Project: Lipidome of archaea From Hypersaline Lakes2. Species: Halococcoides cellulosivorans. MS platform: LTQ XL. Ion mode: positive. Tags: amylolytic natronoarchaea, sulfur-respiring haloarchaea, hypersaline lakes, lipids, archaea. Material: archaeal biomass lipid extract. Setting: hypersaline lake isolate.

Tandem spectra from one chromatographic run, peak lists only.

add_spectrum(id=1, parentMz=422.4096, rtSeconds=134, masses=[402.994, 420.471, 374.330, 363.197, 239.233, 376.202, 361.047, 385.954, 403.711, 378.791, 362.264, 387.176, 377.314, 404.850, 175.205, 149.159, 167.147, 324.071], heights=[1.00, 0.57, 0.51, 0.50, 0.35, 0.34, 0.26, 0.26, 0.24, 0.21, 0.20, 0.19, 0.15, 0.15, 0.10, 0.09, 0.09, 0.09])

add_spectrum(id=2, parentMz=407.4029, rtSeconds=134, masses=[360.403, 361.374, 362.411], heights=[1.00, 0.23, 0.03])

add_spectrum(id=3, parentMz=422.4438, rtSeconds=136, masses=[403.486, 420.484, 239.233, 376.269, 223.227, 374.420, 363.064, 392.211, 406.352, 362.035, 405.405, 377.443, 360.754, 386.130, 168.217, 364.150, 339.078, 337.073], heights=[1.00, 0.83, 0.59, 0.53, 0.25, 0.25, 0.21, 0.20, 0.19, 0.17, 0.17, 0.17, 0.17, 0.14, 0.14, 0.12, 0.11, 0.10])

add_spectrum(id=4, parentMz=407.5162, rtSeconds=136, masses=[360.420, 361.399], heights=[1.00, 0.26])

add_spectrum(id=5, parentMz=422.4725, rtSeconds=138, masses=[420.374, 403.492, 374.381, 385.131, 404.737, 239.172, 377.410, 332.322, 414.097, 406.315, 363.357, 127.064, 387.090, 354.274, 361.270, 386.373, 346.301, 375.322], heights=[1.00, 0.81, 0.42, 0.35, 0.32, 0.31, 0.24, 0.21, 0.18, 0.18, 0.16, 0.16, 0.15, 0.15, 0.12, 0.11, 0.10, 0.10])

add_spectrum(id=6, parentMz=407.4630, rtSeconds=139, masses=[360.391, 361.395], heights=[1.00, 0.26])

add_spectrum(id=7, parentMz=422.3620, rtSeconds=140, masses=[420.406, 376.342, 402.485, 375.396, 404.828, 239.202, 362.313, 338.651, 167.171, 352.884, 377.434, 359.381, 369.425, 384.840, 353.994, 167.963, 379.401, 225.137], heights=[1.00, 0.63, 0.51, 0.36, 0.35, 0.35, 0.34, 0.27, 0.26, 0.21, 0.17, 0.17, 0.17, 0.16, 0.16, 0.15, 0.15, 0.14])

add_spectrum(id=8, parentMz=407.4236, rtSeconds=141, masses=[360.383, 361.395, 362.375], heights=[1.00, 0.26, 0.03])

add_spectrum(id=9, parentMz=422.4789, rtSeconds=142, masses=[239.242, 403.485, 420.456, 376.414, 374.340, 405.423, 375.349, 404.337, 362.266, 377.402, 359.709, 361.201, 166.984, 378.943, 363.144, 357.250, 276.154, 240.298], heights=[1.00, 0.80, 0.75, 0.67, 0.63, 0.52, 0.34, 0.24, 0.23, 0.21, 0.20, 0.19, 0.16, 0.14, 0.13, 0.13, 0.12, 0.10])

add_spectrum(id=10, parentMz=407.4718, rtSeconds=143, masses=[360.342, 361.428], heights=[1.00, 0.22])

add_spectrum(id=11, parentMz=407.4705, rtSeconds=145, masses=[360.414, 361.424], heights=[1.00, 0.24])

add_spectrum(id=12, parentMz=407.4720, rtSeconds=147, masses=[360.371, 361.438], heights=[1.00, 0.25])

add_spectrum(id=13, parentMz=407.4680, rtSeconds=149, masses=[360.413, 361.417, 362.449], heights=[1.00, 0.26, 0.03])

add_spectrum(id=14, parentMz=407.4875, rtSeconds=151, masses=[360.378, 362.427], heights=[1.00, 0.04])

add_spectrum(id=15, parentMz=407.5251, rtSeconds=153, masses=[360.324, 361.413], heights=[1.00, 0.24])

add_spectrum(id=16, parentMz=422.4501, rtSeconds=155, masses=[403.339, 420.338, 405.339, 404.434, 377.287, 239.281, 363.345, 167.200, 362.018, 285.146, 355.766, 148.932, 406.322, 376.424, 353.247, 345.372, 263.126, 223.047], heights=[1.00, 0.94, 0.66, 0.60, 0.59, 0.58, 0.36, 0.36, 0.33, 0.28, 0.24, 0.23, 0.21, 0.20, 0.19, 0.17, 0.15, 0.14])

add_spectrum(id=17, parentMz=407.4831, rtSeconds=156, masses=[360.364, 361.444, 362.486], heights=[1.00, 0.25, 0.03])

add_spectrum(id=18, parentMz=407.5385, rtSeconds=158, masses=[360.439, 361.418, 362.424], heights=[1.00, 0.21, 0.03])

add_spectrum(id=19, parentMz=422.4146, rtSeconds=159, masses=[402.468, 420.411, 239.246, 403.342, 376.127, 404.222, 405.301, 332.401, 374.445, 336.412, 360.911, 386.952, 392.479, 377.185, 149.134, 223.267, 167.075, 337.348], heights=[1.00, 0.97, 0.92, 0.82, 0.74, 0.72, 0.58, 0.45, 0.45, 0.25, 0.24, 0.20, 0.19, 0.19, 0.18, 0.17, 0.13, 0.12])

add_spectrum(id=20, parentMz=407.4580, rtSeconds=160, masses=[360.438, 361.479, 362.458], heights=[1.00, 0.25, 0.03])

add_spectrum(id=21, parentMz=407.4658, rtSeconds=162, masses=[360.437, 361.439, 362.417], heights=[1.00, 0.21, 0.03])

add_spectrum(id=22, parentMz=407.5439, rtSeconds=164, masses=[360.386, 361.422, 362.450], heights=[1.00, 0.23, 0.03])

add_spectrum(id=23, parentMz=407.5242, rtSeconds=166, masses=[360.345, 361.428], heights=[1.00, 0.25])

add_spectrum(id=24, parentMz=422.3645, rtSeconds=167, masses=[420.437, 376.373, 403.441, 374.391, 239.183, 375.419, 405.274, 377.232, 404.483, 167.173, 352.368, 385.337, 354.666, 380.969, 288.120, 286.104, 287.145, 386.303], heights=[1.00, 0.99, 0.86, 0.76, 0.61, 0.57, 0.46, 0.44, 0.37, 0.33, 0.32, 0.30, 0.28, 0.24, 0.23, 0.19, 0.18, 0.18])

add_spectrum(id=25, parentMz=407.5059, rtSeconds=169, masses=[360.355, 361.378, 362.443], heights=[1.00, 0.24, 0.04])

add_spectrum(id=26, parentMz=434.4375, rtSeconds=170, masses=[388.389, 389.422, 415.240, 374.919, 390.465, 373.181, 386.442, 323.139, 416.402], heights=[1.00, 0.31, 0.07, 0.05, 0.04, 0.03, 0.03, 0.02, 0.02])

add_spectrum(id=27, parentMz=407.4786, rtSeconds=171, masses=[362.447, 391.456, 388.315, 365.362, 291.356, 310.303, 339.296, 347.222], heights=[1.00, 0.17, 0.08, 0.06, 0.06, 0.06, 0.04, 0.04])

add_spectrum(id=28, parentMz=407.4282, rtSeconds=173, masses=[360.386, 361.415], heights=[1.00, 0.25])

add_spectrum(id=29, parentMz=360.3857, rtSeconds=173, masses=[342.406], heights=[1.00])

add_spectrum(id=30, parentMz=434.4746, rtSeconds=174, masses=[388.371, 389.440, 434.474, 415.192, 432.517, 375.206, 416.268, 210.194, 239.107, 374.221], heights=[1.00, 0.28, 0.12, 0.07, 0.04, 0.04, 0.03, 0.03, 0.02, 0.02])

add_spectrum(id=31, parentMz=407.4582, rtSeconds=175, masses=[360.391, 361.462, 362.473], heights=[1.00, 0.24, 0.03])

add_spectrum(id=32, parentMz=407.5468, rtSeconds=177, masses=[360.395, 361.437], heights=[1.00, 0.23])

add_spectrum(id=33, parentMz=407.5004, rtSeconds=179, masses=[405.908, 389.171, 390.859, 388.180, 244.234, 287.089, 221.187, 329.402, 340.652, 271.334, 331.212, 266.119], heights=[1.00, 0.24, 0.17, 0.16, 0.12, 0.06, 0.06, 0.05, 0.05, 0.04, 0.03, 0.03])

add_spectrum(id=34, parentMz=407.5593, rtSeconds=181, masses=[360.388, 361.339], heights=[1.00, 0.26])

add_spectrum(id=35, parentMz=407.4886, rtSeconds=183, masses=[360.408, 361.479, 362.422], heights=[1.00, 0.23, 0.04])

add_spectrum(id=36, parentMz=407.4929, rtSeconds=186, masses=[360.367, 361.396], heights=[1.00, 0.23])

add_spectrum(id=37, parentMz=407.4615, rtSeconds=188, masses=[360.391, 361.414, 362.369], heights=[1.00, 0.22, 0.04])

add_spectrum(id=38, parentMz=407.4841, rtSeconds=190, masses=[360.408, 361.382], heights=[1.00, 0.21])

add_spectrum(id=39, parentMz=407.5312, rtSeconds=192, masses=[360.364, 361.383, 362.467], heights=[1.00, 0.25, 0.03])

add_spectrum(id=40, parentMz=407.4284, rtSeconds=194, masses=[360.369, 361.418], heights=[1.00, 0.27])

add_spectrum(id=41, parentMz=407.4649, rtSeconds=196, masses=[360.352, 361.481, 362.441], heights=[1.00, 0.26, 0.03])

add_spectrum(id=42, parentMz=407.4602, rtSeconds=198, masses=[360.373, 361.349, 362.402], heights=[1.00, 0.25, 0.03])

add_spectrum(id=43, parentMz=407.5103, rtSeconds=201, masses=[360.416, 361.409, 362.415], heights=[1.00, 0.24, 0.05])

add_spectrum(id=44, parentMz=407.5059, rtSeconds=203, masses=[360.446, 361.469, 362.468], heights=[1.00, 0.23, 0.04])

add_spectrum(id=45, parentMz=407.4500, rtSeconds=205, masses=[360.444, 361.405, 362.422, 405.918], heights=[1.00, 0.23, 0.03, 0.02])

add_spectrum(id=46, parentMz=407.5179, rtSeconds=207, masses=[363.362, 380.445, 292.138, 244.032, 320.898, 388.035, 210.971, 349.171, 346.782], heights=[1.00, 0.27, 0.22, 0.20, 0.20, 0.20, 0.18, 0.18, 0.18])

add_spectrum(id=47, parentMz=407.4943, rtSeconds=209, masses=[360.394, 361.430, 362.517], heights=[1.00, 0.27, 0.03])

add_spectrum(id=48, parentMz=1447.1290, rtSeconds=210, masses=[1430.448, 1431.514, 1416.937, 1281.749, 1144.048, 463.536, 1158.168, 1406.859, 1348.576, 531.523, 869.926, 1130.230, 461.411, 1172.316, 939.950, 1280.291, 1445.505, 571.633], heights=[1.00, 0.45, 0.11, 0.08, 0.07, 0.07, 0.07, 0.07, 0.06, 0.06, 0.05, 0.05, 0.05, 0.05, 0.05, 0.04, 0.04, 0.04])

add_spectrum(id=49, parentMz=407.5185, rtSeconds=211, masses=[360.385, 361.432], heights=[1.00, 0.23])

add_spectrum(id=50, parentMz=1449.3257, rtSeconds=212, masses=[1430.504, 1431.446, 1432.485, 1349.525, 667.561, 1447.407, 599.480, 1337.497, 1348.611, 625.800, 545.715, 529.754, 1170.966, 1336.184, 1008.134, 339.362, 463.564, 954.112], heights=[1.00, 0.92, 0.22, 0.08, 0.07, 0.07, 0.06, 0.05, 0.05, 0.05, 0.05, 0.04, 0.04, 0.04, 0.04, 0.04, 0.04, 0.04])

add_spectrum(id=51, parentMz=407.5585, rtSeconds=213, masses=[360.346, 361.373], heights=[1.00, 0.23])

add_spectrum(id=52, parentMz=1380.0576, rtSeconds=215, masses=[1362.366, 1363.336, 1361.688, 803.754, 1377.527, 1364.397, 1378.555, 599.735, 683.547, 517.291, 871.938, 1212.290, 325.361, 1215.646, 762.109, 531.611, 1075.975, 1359.956], heights=[1.00, 0.49, 0.10, 0.10, 0.08, 0.08, 0.07, 0.06, 0.06, 0.06, 0.05, 0.05, 0.05, 0.04, 0.04, 0.04, 0.04, 0.04])

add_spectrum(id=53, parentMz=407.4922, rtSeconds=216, masses=[360.399, 361.461, 362.508], heights=[1.00, 0.23, 0.03])

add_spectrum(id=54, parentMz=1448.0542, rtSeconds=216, masses=[1430.467, 1431.407, 1429.846, 1445.665, 1446.526, 1280.315, 1226.189, 371.245, 1412.667, 585.795, 463.723, 421.450, 803.849, 1320.276, 529.504, 369.033, 871.315, 1423.064], heights=[1.00, 0.57, 0.34, 0.09, 0.08, 0.06, 0.05, 0.05, 0.05, 0.05, 0.04, 0.04, 0.04, 0.04, 0.04, 0.04, 0.04, 0.04])

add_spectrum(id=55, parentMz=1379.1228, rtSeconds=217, masses=[1362.455, 1361.682, 1363.620, 1377.093, 733.690, 407.389, 1360.503, 819.951, 653.589, 475.518, 1178.854, 463.540, 782.059, 572.941, 843.946, 615.594, 883.988, 1103.846], heights=[1.00, 0.22, 0.18, 0.13, 0.07, 0.07, 0.07, 0.06, 0.06, 0.05, 0.05, 0.05, 0.05, 0.04, 0.04, 0.04, 0.04, 0.04])

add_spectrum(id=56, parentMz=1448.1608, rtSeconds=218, masses=[1430.408, 1431.386, 1445.494, 1429.487, 1446.551, 1432.256, 1415.943, 1280.560, 871.945, 1424.179, 1421.863, 1347.951, 1428.559, 1102.077, 543.799, 735.997, 1088.735, 818.013], heights=[1.00, 0.68, 0.16, 0.10, 0.10, 0.08, 0.08, 0.07, 0.07, 0.06, 0.06, 0.05, 0.05, 0.05, 0.05, 0.05, 0.04, 0.04])

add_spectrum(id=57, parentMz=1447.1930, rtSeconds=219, masses=[1430.327, 1445.563, 1431.382, 1427.219, 1444.578, 369.210, 371.124, 295.310, 370.207, 1428.245, 1404.323, 939.987, 1412.417, 1280.147, 373.277, 297.208, 579.477, 1062.200], heights=[1.00, 0.27, 0.23, 0.18, 0.17, 0.13, 0.11, 0.09, 0.09, 0.08, 0.08, 0.07, 0.05, 0.05, 0.05, 0.04, 0.04, 0.04])

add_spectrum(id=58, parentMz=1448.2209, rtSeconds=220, masses=[1430.249, 1431.339, 1446.483, 1445.425, 1432.290, 1428.167, 1280.515, 1428.998, 715.590, 1224.989, 599.579, 1172.148, 1062.168, 1348.348, 940.966, 1226.218, 369.161, 1021.626], heights=[1.00, 0.67, 0.12, 0.12, 0.09, 0.06, 0.06, 0.05, 0.04, 0.04, 0.04, 0.04, 0.04, 0.04, 0.04, 0.03, 0.03, 0.03])

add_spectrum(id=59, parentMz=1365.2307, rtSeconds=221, masses=[369.140, 295.122, 281.040, 370.234, 296.250, 298.772, 282.138, 516.911, 443.346, 429.090, 1346.370, 1363.519, 1261.487, 371.202, 1345.179, 442.681, 887.791, 313.015], heights=[1.00, 0.63, 0.36, 0.23, 0.13, 0.11, 0.09, 0.06, 0.05, 0.05, 0.05, 0.04, 0.04, 0.04, 0.03, 0.03, 0.03, 0.03])

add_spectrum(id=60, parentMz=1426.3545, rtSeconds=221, masses=[429.142, 355.184, 503.075, 430.116, 356.132, 341.194, 281.145, 504.174, 325.077, 431.222, 357.212, 342.110, 505.202, 327.148, 576.873, 359.143, 1390.660, 369.103], heights=[1.00, 0.83, 0.36, 0.31, 0.23, 0.21, 0.20, 0.16, 0.13, 0.13, 0.09, 0.07, 0.06, 0.06, 0.05, 0.05, 0.05, 0.04])

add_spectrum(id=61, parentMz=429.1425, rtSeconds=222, masses=[341.081, 358.823, 342.152, 359.937, 343.079, 360.795], heights=[1.00, 0.30, 0.20, 0.09, 0.07, 0.04])

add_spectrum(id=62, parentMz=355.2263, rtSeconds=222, masses=[267.129, 285.034, 268.137, 269.125, 286.104, 270.893, 287.113, 73.023, 287.905], heights=[1.00, 0.61, 0.20, 0.19, 0.13, 0.06, 0.06, 0.04, 0.04])

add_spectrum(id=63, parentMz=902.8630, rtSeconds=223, masses=[603.717, 604.677, 601.600, 885.816, 602.893, 883.911, 886.940, 884.848, 605.650], heights=[1.00, 0.37, 0.23, 0.18, 0.14, 0.14, 0.09, 0.07, 0.04])

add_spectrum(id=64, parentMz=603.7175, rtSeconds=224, masses=[265.332, 601.590, 247.277, 321.170, 529.614, 527.600, 545.662, 337.362, 263.320, 163.176, 530.692, 546.678, 187.213, 137.165, 509.738, 322.296, 245.296, 583.747], heights=[1.00, 0.56, 0.34, 0.25, 0.23, 0.14, 0.12, 0.11, 0.10, 0.07, 0.06, 0.06, 0.06, 0.06, 0.06, 0.05, 0.05, 0.05])

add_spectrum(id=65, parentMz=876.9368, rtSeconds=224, masses=[577.537, 603.701, 578.617, 604.626, 575.655, 859.822, 601.663, 857.774, 602.771, 860.990, 579.567, 858.837, 605.621], heights=[1.00, 0.51, 0.32, 0.19, 0.17, 0.13, 0.12, 0.09, 0.07, 0.06, 0.05, 0.05, 0.03])

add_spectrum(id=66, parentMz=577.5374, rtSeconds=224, masses=[265.321, 575.624, 239.221, 319.390, 151.174, 177.204, 237.198, 501.581, 245.298, 191.243, 312.695, 340.661, 502.533, 189.195, 257.213, 303.374, 504.676, 297.313], heights=[1.00, 0.64, 0.55, 0.14, 0.13, 0.08, 0.08, 0.08, 0.07, 0.07, 0.07, 0.07, 0.06, 0.06, 0.05, 0.05, 0.05, 0.05])

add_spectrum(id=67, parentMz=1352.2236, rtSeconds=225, masses=[429.233, 355.201, 503.068, 281.176, 430.220, 341.144, 356.185, 504.070, 325.053, 431.230, 357.124, 282.115, 577.029, 358.791, 505.149, 342.139, 327.169, 415.220], heights=[1.00, 0.98, 0.35, 0.30, 0.29, 0.26, 0.23, 0.15, 0.14, 0.12, 0.12, 0.08, 0.07, 0.06, 0.06, 0.05, 0.05, 0.05])

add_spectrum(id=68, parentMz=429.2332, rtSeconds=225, masses=[341.076, 358.839, 342.220, 359.905, 358.215, 343.202], heights=[1.00, 0.33, 0.22, 0.10, 0.06, 0.05])

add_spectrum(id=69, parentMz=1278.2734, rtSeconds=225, masses=[355.151, 429.058, 503.114, 281.065, 430.212, 356.069, 341.056, 504.157, 431.224, 357.196, 325.141, 505.213, 282.141, 576.876, 298.974, 358.924, 267.178, 342.126], heights=[1.00, 0.99, 0.49, 0.37, 0.30, 0.24, 0.22, 0.19, 0.14, 0.12, 0.12, 0.09, 0.09, 0.09, 0.08, 0.07, 0.07, 0.05])

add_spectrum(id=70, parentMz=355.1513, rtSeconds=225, masses=[284.965, 267.150, 268.118, 339.097, 269.096, 287.210, 286.093, 270.108], heights=[1.00, 0.81, 0.28, 0.22, 0.18, 0.11, 0.08, 0.05])

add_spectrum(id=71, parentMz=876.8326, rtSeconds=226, masses=[577.583, 603.725, 578.599, 575.663, 601.624, 604.697, 859.908, 857.793, 602.685, 858.865, 860.897, 579.602, 605.677], heights=[1.00, 0.51, 0.29, 0.20, 0.14, 0.14, 0.12, 0.11, 0.06, 0.06, 0.05, 0.04, 0.02])

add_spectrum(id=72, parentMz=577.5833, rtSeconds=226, masses=[265.242, 313.378, 575.608, 339.398, 239.169, 135.177, 319.294, 266.326, 165.217, 137.168, 311.254, 163.210, 133.152, 501.876, 240.262, 248.306, 205.206, 521.781], heights=[1.00, 0.91, 0.52, 0.33, 0.31, 0.16, 0.13, 0.12, 0.11, 0.10, 0.08, 0.06, 0.05, 0.05, 0.05, 0.05, 0.04, 0.04])

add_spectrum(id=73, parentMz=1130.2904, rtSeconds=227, masses=[429.130, 355.101, 430.239, 281.084, 356.176, 503.169, 341.027, 357.192, 431.188, 504.142, 358.715, 267.146, 298.958, 1111.037, 282.097, 325.083, 1112.006, 342.106], heights=[1.00, 0.92, 0.36, 0.27, 0.24, 0.23, 0.21, 0.15, 0.15, 0.11, 0.10, 0.09, 0.09, 0.09, 0.06, 0.06, 0.06, 0.05])

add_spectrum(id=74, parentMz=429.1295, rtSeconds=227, masses=[341.109, 358.857, 342.070, 360.010, 343.132], heights=[1.00, 0.43, 0.27, 0.10, 0.08])
